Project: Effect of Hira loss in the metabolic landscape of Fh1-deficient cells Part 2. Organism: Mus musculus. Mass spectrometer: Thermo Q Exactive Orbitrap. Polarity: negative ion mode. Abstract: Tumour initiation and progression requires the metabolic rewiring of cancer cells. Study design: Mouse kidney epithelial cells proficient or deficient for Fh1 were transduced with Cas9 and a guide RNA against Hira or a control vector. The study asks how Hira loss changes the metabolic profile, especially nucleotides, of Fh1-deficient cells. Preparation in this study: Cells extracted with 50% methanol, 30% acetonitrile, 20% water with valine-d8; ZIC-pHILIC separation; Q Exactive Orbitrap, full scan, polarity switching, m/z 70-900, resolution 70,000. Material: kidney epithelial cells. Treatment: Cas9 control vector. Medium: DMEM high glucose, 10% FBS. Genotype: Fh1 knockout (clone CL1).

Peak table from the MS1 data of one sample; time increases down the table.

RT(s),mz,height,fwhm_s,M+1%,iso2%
657,91.040,3.6e5,228,-,-
657,123.902,2.5e5,71,-,-
657,145.997,2.4e5,6,-,-
657,828.218,2.1e5,6,-,-
657,146.057,1.5e5,9,-,-
657,135.541,1.4e5,11,-,-
657,877.161,1.3e5,9,-,-
658,168.028,6.0e5,11,-,-
658,361.102,2.8e5,9,-,-
658,258.039,2.7e5,9,-,-
658,155.108,1.8e5,74,-,-
658,257.079,1.8e5,7,-,-
658,850.200,1.4e5,9,-,-
658,429.105,1.4e5,7,-,-
658,329.062,1.0e5,27,-,-
659,73.030,8.7e5,11,-,-
659,147.043,5.7e5,11,-,-
659,295.094,3.4e5,11,-,-
659,335.076,1.5e5,7,-,-
659,188.963,1.2e5,9,-,-
659,95.025,1.2e5,16,-,-
659,166.023,1.0e5,32,-,-
660,98.025,8.6e5,37,-,-
660,275.089,7.8e5,10,6,-
660,293.100,3.4e5,12,-,-
660,357.135,3.2e5,11,-,-
660,543.115,1.9e5,10,-,-
660,180.067,1.4e5,10,-,-
660,245.971,1.3e5,9,-,-
660,383.085,1.3e5,6,-,-
660,245.034,1.1e5,10,-,-
660,95.980,1.1e5,44,-,-
660,244.023,9.0e4,10,-,-
662,635.144,1.0e6,24,26,6
662,188.056,7.0e5,10,-,-
662,315.081,4.9e5,10,-,-
662,475.113,2.7e5,12,-,-
662,260.024,1.9e5,7,-,-
662,130.095,1.8e5,45,-,-
662,214.071,1.4e5,50,-,-
662,155.071,1.3e5,7,-,-
662,434.135,9.8e4,10,-,-
663,267.073,2.2e5,6,-,-
663,538.147,2.2e5,7,38,-
663,305.934,1.2e5,9,-,-
664,488.163,1.1e6,9,19,-
664,307.115,4.8e5,10,18,-
664,187.072,1.7e5,11,-,-
664,818.209,1.3e5,6,-,-
664,232.060,1.0e5,11,-,-
664,76.970,9.4e4,42,-,-
665,247.094,1.0e6,11,-,-
665,796.228,6.1e5,8,33,-
665,80.965,4.0e5,173,-,-
665,511.125,1.7e5,10,-,-
665,658.178,8.7e4,6,-,-
667,329.112,4.9e5,10,-,-
667,404.105,1.7e5,7,-,-
667,93.019,1.5e5,12,-,-
667,343.125,1.3e5,14,-,-
667,166.051,1.2e5,400,-,-
667,185.118,1.2e5,27,-,-
667,262.087,9.4e4,9,-,-
668,122.985,1.0e6,5,-,-
668,174.088,7.2e5,9,-,-
668,95.962,4.1e5,5,-,-
668,819.263,1.3e5,9,-,-
669,131.083,5.1e5,10,-,-
669,304.115,4.8e5,11,-,-
669,243.062,2.6e5,10,-,-
669,145.123,1.4e5,46,-,-
669,344.006,1.2e5,12,-,-
669,357.155,8.7e4,5,-,-
670,672.210,3.3e5,16,31,-
670,695.245,2.1e5,7,-,-
670,262.070,1.0e5,10,-,-
670,856.279,9.5e4,11,-,-
670,183.103,8.7e4,20,-,-
672,117.019,8.0e5,6,-,-
672,166.027,1.6e5,12,-,-
672,180.952,1.1e5,27,-,-
672,149.044,8.5e4,42,-,-
673,228.064,1.2e6,14,7,-
673,226.049,8.9e5,11,10,-
673,95.962,8.6e5,10,-,-
673,365.125,6.8e5,10,13,-
673,242.080,6.8e5,12,-,-
673,154.027,3.3e5,15,-,-
673,98.974,2.1e5,14,-,-
673,221.067,1.6e5,26,-,-
673,219.187,1.1e5,39,-,-
673,225.065,1.1e5,10,-,-
673,411.131,9.9e4,5,-,-
674,98.025,9.2e5,12,-,-
674,115.040,5.9e5,29,-,-
674,766.109,5.6e5,14,34,-
674,85.030,5.0e5,15,-,-
674,731.259,4.4e5,10,25,-
674,200.069,3.8e5,12,-,-
674,229.059,2.9e5,12,-,-
